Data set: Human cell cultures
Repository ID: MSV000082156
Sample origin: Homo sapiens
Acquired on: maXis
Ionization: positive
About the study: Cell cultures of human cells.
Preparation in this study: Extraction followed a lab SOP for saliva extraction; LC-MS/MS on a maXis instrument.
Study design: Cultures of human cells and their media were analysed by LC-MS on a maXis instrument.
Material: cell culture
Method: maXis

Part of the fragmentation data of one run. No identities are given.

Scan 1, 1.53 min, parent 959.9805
959.9723/100
957.9930/55
629.9035/25
165.0659/22
843.3148/17
336.2603/16
812.1051/15
822.9894/14
949.9959/12
650.8779/12
840.9081/11
783.0557/10
492.8058/8
929.7786/7
946.7382/6
648.4200/5
871.9986/4

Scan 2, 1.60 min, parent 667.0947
622.0231/100
623.0322/26
455.9904/19
421.7000/19
624.0327/17
270.9282/16
351.9654/14
558.0049/14
413.9756/11
274.9231/11
510.0690/11
477.9792/10
530.8887/10
540.0244/9
578.8455/9
555.0320/7

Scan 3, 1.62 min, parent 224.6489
160.0977/100
129.1054/88
110.0612/48
207.0122/42
163.1083/31
161.0982/26
182.9773/25
144.0959/24
223.0844/22
207.0916/21
142.9633/17
111.0897/16

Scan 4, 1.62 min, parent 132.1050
132.1027/100
86.0987/54
87.0999/27
101.0145/13
85.9351/7

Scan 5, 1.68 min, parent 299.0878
163.0423/100
274.9224/45
145.0317/44
75.0294/29
164.0460/27
210.9878/25
263.1601/23
137.0513/23
136.0639/22
109.0993/22
147.0824/22
257.0712/21
263.1345/21
213.1053/20
297.1662/16
197.1144/15
243.9741/12
280.2218/11

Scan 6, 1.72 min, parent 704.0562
644.0017/100
84.0834/57
645.0244/36
228.9132/31
157.1428/30
374.1542/23
559.9807/21
410.5049/20
486.2681/20
352.9507/17
669.9793/17
322.8167/15
509.0295/11
456.0246/10
646.9780/9
189.0674/9
566.5810/5
622.0654/5

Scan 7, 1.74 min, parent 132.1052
132.1041/100
86.0970/44
113.9620/11
86.1160/8

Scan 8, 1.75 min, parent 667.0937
622.0328/100
391.9607/15
622.9648/13
512.7419/12
209.1007/11
548.9982/11
331.9451/10
325.1186/10
291.9313/10
630.2040/9
393.9707/9
273.8711/8
558.0137/8
477.9728/7
561.8195/7
584.8866/7
659.9833/7
413.9856/7

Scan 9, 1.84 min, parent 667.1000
622.0313/100
311.9581/24
621.9769/23
486.9267/20
423.0713/20
413.9765/20
336.9502/20
517.9737/20
488.0690/19
166.8670/18
623.0545/18
333.9456/17
623.0078/17
531.9251/15
321.0731/14
329.9702/14
455.9813/14
524.8702/14

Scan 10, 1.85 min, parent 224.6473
160.0978/100
112.0790/47
223.0976/39
129.1054/36
118.0874/27
206.1207/24
223.1396/23
209.0991/20
188.1145/19
207.1404/18
159.9752/18
143.0893/17
165.0562/16
205.1260/16
163.1090/16
127.0895/16
123.1200/15
207.2209/13

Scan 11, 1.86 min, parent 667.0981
622.0308/100
623.0220/25
481.8769/24
306.9223/18
427.9638/15
521.1447/14
540.0020/13
627.0790/13
477.9998/13
299.1299/13
480.0316/13
629.2092/13
490.9304/13
631.3647/13
566.9379/11
450.3051/11
558.0210/10
522.8488/10

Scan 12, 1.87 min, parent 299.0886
163.0437/100
145.0307/23
137.0494/15
165.0361/9
164.0471/7
206.1196/7
119.0513/6
221.1054/6
229.1154/6
199.0855/5
247.0890/4
257.2614/4
223.1384/4
146.0350/3
261.1450/2

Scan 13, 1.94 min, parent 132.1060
132.1028/100
86.0982/73
115.9671/7

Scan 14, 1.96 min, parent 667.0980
622.0378/100
289.9492/27
411.0274/18
157.1365/18
459.8588/17
373.9677/16
329.9017/15
296.9404/15
456.0032/15
171.0992/13
393.9733/13
475.9955/13
540.8593/12
472.9395/12
479.3276/11
656.9513/10
540.0021/10
550.8006/9

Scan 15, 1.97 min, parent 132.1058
132.1040/100
86.0988/55
99.5131/13
75.5615/2

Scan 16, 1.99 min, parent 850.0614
807.9931/100
676.9603/19
809.0069/10
810.0088/9
299.9420/9
437.0401/9
291.9352/8
359.9296/8
565.1528/7
303.1510/7
423.0854/6
675.9856/6
545.9306/6
247.9383/6
622.1298/6
311.9772/6
493.8960/6
228.0894/6

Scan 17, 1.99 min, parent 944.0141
476.8792/100
640.8610/77
540.0117/73
644.0286/68
341.2248/59
327.1888/57
298.1309/52
325.1317/51
549.2128/49
827.1173/49
623.0354/48
337.9856/44
861.8405/35
875.8408/27
904.9633/26
251.0074/22
266.8144/17
425.6527/10

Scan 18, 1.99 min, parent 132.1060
132.1024/100
86.1011/53
113.9659/50
119.3417/4

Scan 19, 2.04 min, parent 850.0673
807.9963/100
675.9820/22
809.0036/21
389.1636/9
217.8747/9
391.9352/8
459.7701/7
359.9605/7
339.9366/7
236.9587/7
391.8973/7
483.1407/7
588.0322/7
608.0223/7
809.0606/7
439.8667/7
319.9302/6
466.2272/6

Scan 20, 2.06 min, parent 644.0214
605.7455/100
606.2465/84
605.2217/61
602.8521/36
572.0911/35
179.0591/32
256.8280/31
405.2006/28
379.1769/27
588.7855/26
512.1360/25
272.1832/25
496.1517/25
457.9480/24
543.2090/24
641.0098/24
517.0040/23
392.8899/23

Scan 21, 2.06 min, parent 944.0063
221.0295/100
321.0977/68
126.0498/67
448.4802/67
474.8399/66
568.6272/61
321.2443/58
567.1144/57
801.8824/49
326.9428/46
471.9101/44
922.0342/42
373.9525/40
669.9937/40
584.6740/39
627.8541/39
597.9494/36
644.0362/34

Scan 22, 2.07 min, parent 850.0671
808.0007/100
809.0020/29
675.9824/23
165.9478/14
635.9656/14
238.9642/13
331.9497/11
846.5891/11
583.9805/10
225.9052/10
427.9623/9
655.9810/9
549.8157/9
695.9694/9
225.0948/9
226.9113/8
580.9290/8
247.9394/8

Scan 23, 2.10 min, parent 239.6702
160.0994/100
126.0919/94
139.1233/79
157.1308/69
118.0898/47
112.0760/42
165.0669/34
86.0657/31
142.0930/31
151.0376/31
128.1104/30
163.1340/28
100.0799/26
96.0847/25
111.0952/25
158.1375/24
188.1055/23
238.1514/22

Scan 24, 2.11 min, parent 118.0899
118.0885/100
118.0700/28
118.1212/28
118.1650/6
118.2560/5

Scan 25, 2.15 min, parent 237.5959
150.0693/100
120.0488/75
130.0514/75
139.1277/62
164.0692/49
148.0613/46
157.1382/40
160.0996/39
219.0951/34
161.1385/30
142.0874/30
180.0933/28
131.0544/27
161.0728/26
121.0570/26
208.0854/25
220.0372/24
166.0712/24

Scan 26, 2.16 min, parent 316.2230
197.0864/100
210.0785/90
149.0529/84
123.1153/75
193.1577/69
155.0704/57
227.0833/54

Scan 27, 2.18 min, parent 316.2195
316.2191/100
102.0929/31
240.0262/19
314.2601/15

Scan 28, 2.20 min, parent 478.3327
157.1338/100
322.1967/50
478.3385/41
207.1165/30
295.1957/29
325.0806/28
122.0966/27
160.0911/24
302.2096/24
163.1108/23
223.0609/21
411.0605/21
297.0861/20
283.1814/20
462.2990/17
364.9860/16
375.0892/15
180.2296/12

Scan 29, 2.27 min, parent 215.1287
215.1280/100
140.0864/27
141.0553/26
160.0951/17

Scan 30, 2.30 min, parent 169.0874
109.0678/100
126.0814/31
112.0714/20
122.0541/16
117.8886/12

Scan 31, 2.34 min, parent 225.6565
112.0784/100
160.0987/84
113.0836/41
206.1174/31
127.0871/28
129.1115/27
118.0987/26
205.1190/25
93.1125/22
161.1023/20
163.1132/17

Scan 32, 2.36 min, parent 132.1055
86.0983/100
132.1084/78
113.9657/31
98.9288/24

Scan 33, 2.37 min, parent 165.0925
165.0900/100
94.0646/28
95.0879/25
149.0750/22
120.0841/16

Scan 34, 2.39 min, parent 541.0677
271.0315/100
156.0157/35
273.0269/19
272.0350/9
259.1464/7
271.0750/6
108.0434/5
283.1450/5
269.1785/4
158.0108/4
348.0006/4
262.1102/4
424.9648/4
395.4815/4
263.0726/3
486.2964/3
419.2057/3
217.0431/3

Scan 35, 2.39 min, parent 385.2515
215.1357/100
385.2465/93
120.9921/26
198.1707/26
216.1358/20
360.9647/20
363.0031/20
294.1133/19
169.1322/19
369.3199/18
209.0856/18
272.1621/17
341.1678/17
254.1537/16
239.0483/15
155.0874/15
308.9736/15
368.2422/15

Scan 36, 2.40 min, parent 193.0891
193.0873/100
133.0925/26
156.9110/8
174.1451/5

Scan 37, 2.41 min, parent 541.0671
271.0325/100
156.0143/19
272.0328/11
273.0261/5
108.0473/3
271.1125/3

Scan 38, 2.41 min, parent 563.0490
293.0145/100
295.0141/14
294.0164/12
271.0312/5
311.0231/4
364.0829/3
326.9825/3
293.1274/2
156.0127/2
295.1117/2
308.9849/2

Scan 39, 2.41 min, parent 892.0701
622.0292/100
271.0332/48
623.0320/11
156.0104/10
540.0128/9
413.9776/8
272.0346/7
558.0221/4
624.0618/4
314.9940/4
290.9252/3
291.9346/3
393.9726/3
455.9930/3
788.9301/3
199.0976/3
555.1187/3
817.0881/3

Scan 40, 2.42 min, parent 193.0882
193.0845/100
150.1391/24
105.0345/18
188.9259/17

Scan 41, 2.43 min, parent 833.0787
293.0143/100
563.0387/20
294.0158/11
295.0133/7
564.0458/4
565.0412/3

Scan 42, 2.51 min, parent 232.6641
143.1192/100
160.0978/78
125.0314/20
118.0895/17
143.1423/17
194.9821/16
125.1189/13
187.1063/13
125.1007/13
114.0901/13
126.0969/10
213.9191/10
100.0744/8
125.1492/3
231.1556/2

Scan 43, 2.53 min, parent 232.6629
143.1189/100
160.0965/75
163.1114/27
126.0952/20
205.1214/20
112.0775/18
127.0962/15
99.0592/14
98.1009/13
142.0908/13
144.1252/12
212.9306/12
99.0975/11
118.0869/11
123.0419/10
109.0751/10
197.0931/9
125.1023/9

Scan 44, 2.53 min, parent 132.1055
132.1034/100
86.0984/38
117.9473/4

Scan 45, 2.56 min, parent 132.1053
132.1022/100
86.0960/38
113.9672/26

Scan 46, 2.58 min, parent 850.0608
808.0052/100
809.0011/31
694.0096/24
446.5354/20
258.9202/19
675.9795/18
677.0028/15
145.9922/14
622.0258/14
539.2396/14
622.0600/13
695.9852/13
322.1840/12
401.9265/12
322.2047/12
482.2628/11
543.9602/11
226.1092/10

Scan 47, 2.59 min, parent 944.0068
943.9996/100
419.0348/49
589.0930/43
342.1895/27
273.1191/26
638.1588/25
832.3461/25
493.7523/25
513.0001/24
282.1453/23
669.8333/22
507.5164/22
686.9539/19
922.0274/19
608.3364/18
826.9374/18
764.7418/18
464.3086/16

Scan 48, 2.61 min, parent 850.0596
808.0045/100
809.0331/19
675.9876/13
655.9764/13
696.9782/9
208.9243/9
421.9774/9
564.9307/8
299.9293/8
612.6568/8
623.0261/7
622.0114/7
225.1138/7
715.7935/7
464.3187/7
348.9796/6
370.9788/6
675.9130/6

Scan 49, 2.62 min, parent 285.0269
156.0122/100
108.0454/26
157.0163/11
130.0195/5
92.0529/3
83.0855/2

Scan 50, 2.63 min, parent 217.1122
217.1089/100
173.0827/45
111.0431/31
99.0479/8
155.0696/6
199.0515/6
200.0181/6

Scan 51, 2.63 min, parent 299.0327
184.0109/100
120.0479/82
240.0938/62
169.1663/60
265.1649/52
153.0570/47
136.0370/44
185.0130/43
155.0843/41
82.9498/38
201.0107/34
238.9680/31
133.0518/28
186.0348/19
81.0718/12
248.9383/11

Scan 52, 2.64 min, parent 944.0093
533.0587/100
579.2598/94
479.7435/84
659.8454/83
645.9870/82
698.2267/82
259.0249/74
464.2875/74
499.3143/72
307.0251/66
456.8976/66
564.2635/57
823.8368/57
399.9464/56
409.1871/54
587.0006/54
664.7297/53
803.9554/51

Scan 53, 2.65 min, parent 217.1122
217.1085/100
173.0813/40
199.0912/16
111.0471/16
155.0687/10
181.8144/10
174.0814/7
101.0598/6
193.0391/5
183.1017/4
113.0283/2

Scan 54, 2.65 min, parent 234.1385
217.1084/100
155.0731/47
173.0784/33
218.1150/21
234.1408/9
100.0803/8
160.1055/8
142.0936/8
163.1002/7
109.0874/7
187.0902/7
199.0943/7
217.0748/6
199.1333/6
219.1192/6
161.0957/5
144.1218/4
97.0887/3

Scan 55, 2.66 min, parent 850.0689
808.0021/100
809.0081/24
675.9854/22
471.9603/22
159.0245/17
281.1291/15
562.0072/15
160.1006/15
655.9556/15
146.0655/14
139.1187/13
341.9940/12
466.1013/12
532.9016/12
410.9669/11
809.0592/10
335.1605/10
245.9245/10

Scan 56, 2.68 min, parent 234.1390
217.1066/100
173.0826/25
218.1137/15
143.1179/11
127.0736/5
120.9214/5
129.0540/5
213.8327/5
163.1099/5
160.0945/5
100.0746/4
98.0998/4
114.9677/4
174.0744/4
142.0861/4
227.9986/4
211.0762/3
101.0589/3

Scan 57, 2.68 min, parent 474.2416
203.0551/100
260.1165/83
160.0948/71
411.7316/58
324.9649/58
216.1276/55
459.2801/55
261.1161/50
159.0674/50
242.1342/45
123.1158/44
397.2344/43
346.9791/34
429.0000/34
436.9464/31
286.1389/30
300.1985/29
342.1989/23

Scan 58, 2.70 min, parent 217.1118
155.0703/100
129.1016/49
111.0513/46
128.0633/29
173.0862/29

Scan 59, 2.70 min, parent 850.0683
807.9977/100
543.9628/14
496.4018/10
571.0922/9
675.9811/9
695.9784/9
808.0778/9
809.0005/9
515.9762/8
365.9221/8
552.9835/8
741.0242/8
96.0855/8
563.9653/8
299.9139/8
528.9443/8
355.2131/7
616.9754/7

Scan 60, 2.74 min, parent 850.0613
807.9924/100
850.0573/40
846.0718/15
458.6539/13
141.0710/12
218.1141/12
676.8875/12
236.9637/11
572.8501/10
401.1267/10
809.0108/8
688.1680/8
263.1259/8
279.1120/8
576.8402/8
811.9489/8
622.0043/7
808.9830/7

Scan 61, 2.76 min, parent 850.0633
807.9980/100
809.0010/29
622.0319/13
675.9865/13
175.0368/10
846.0871/8
685.3173/8
255.9170/8
215.9361/7
448.4708/7
412.9405/7
277.9328/7
258.9741/7
472.2863/7
681.0289/7
485.2616/7
317.9467/6
416.7248/6

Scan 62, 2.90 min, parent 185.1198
105.0700/100
136.9387/18

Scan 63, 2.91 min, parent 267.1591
267.1600/100
249.1104/24
172.9994/21
239.1366/16
181.1398/4

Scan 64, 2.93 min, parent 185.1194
185.1162/100
172.0137/44
145.1217/38
143.0715/31
167.0802/31
143.9603/25
168.1168/25
149.1003/24
142.9654/23
163.1189/22
135.9429/8
145.8279/8

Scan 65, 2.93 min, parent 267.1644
209.0938/100
123.1240/95
209.1274/94
231.1284/79
248.1417/71
251.1160/68
221.9956/34

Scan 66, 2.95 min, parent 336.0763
254.0958/100
256.1095/67
151.0937/31
133.0182/27
143.0906/24
184.1718/24
277.2224/24
274.1243/23
252.0844/22
317.8830/21
255.0986/21
219.1006/20
270.9545/20
220.8669/18
217.0921/18
195.9873/17
259.1255/17
264.0666/16

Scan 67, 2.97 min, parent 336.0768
254.0987/100
119.0833/84
334.2180/76
295.0669/75
166.0976/62
235.0258/62
140.1088/60
223.0429/60
236.1326/60
319.2809/55
264.9088/54
246.1533/52
151.1013/38
307.1628/34
152.1013/31
274.0666/26
263.1212/22

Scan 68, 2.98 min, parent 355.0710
355.0663/100
261.0222/67
353.1873/41
259.0874/35
138.9060/32
141.0739/31
193.1357/28
274.0969/26
151.0047/24
353.2194/23
324.2164/22
250.1526/22
339.9926/22
151.1535/21
108.0414/19
140.1070/19
338.0596/19
257.0972/18

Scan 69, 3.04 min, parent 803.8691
375.1162/100
260.0884/47
175.1132/46
357.1433/42
519.2303/41
795.3284/32
549.2561/29
794.8489/28
746.3124/28
621.2786/28
408.1879/27
255.1023/26
232.1517/25
418.1851/25
745.3606/25
454.2267/25
746.8162/24
285.1160/24

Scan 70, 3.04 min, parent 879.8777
486.1332/100
256.0901/92
519.2349/92
344.1003/77
526.1324/73
627.8069/71
345.1421/69
869.3650/69
213.1157/63
765.3351/63
868.3585/62
353.1067/61
798.3753/53
309.1126/51
628.2597/51
326.0882/48
573.2041/48
860.8561/47

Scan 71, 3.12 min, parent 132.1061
86.1003/100
87.1004/20
113.9645/17

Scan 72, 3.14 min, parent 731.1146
377.0387/100
378.0432/18
355.0594/15
455.1577/15
379.2238/14
632.5698/14
381.1705/13
393.9994/13
512.4703/13
143.1173/12
356.0675/12
404.0590/12
447.9566/10
434.0556/10
597.9985/10
673.8290/10
489.2374/10
663.0294/9

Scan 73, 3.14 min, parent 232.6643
160.1029/100
125.1072/72
217.1051/55
143.1177/47
118.0859/36
173.0820/36
142.1002/35
163.1065/34
124.0757/29
100.0802/26
126.1125/23
217.1575/21
126.0915/20
209.9475/19
190.9658/19
205.1140/18
141.0805/14
94.0768/6

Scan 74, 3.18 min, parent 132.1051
132.1039/100
86.0956/67
113.9679/16
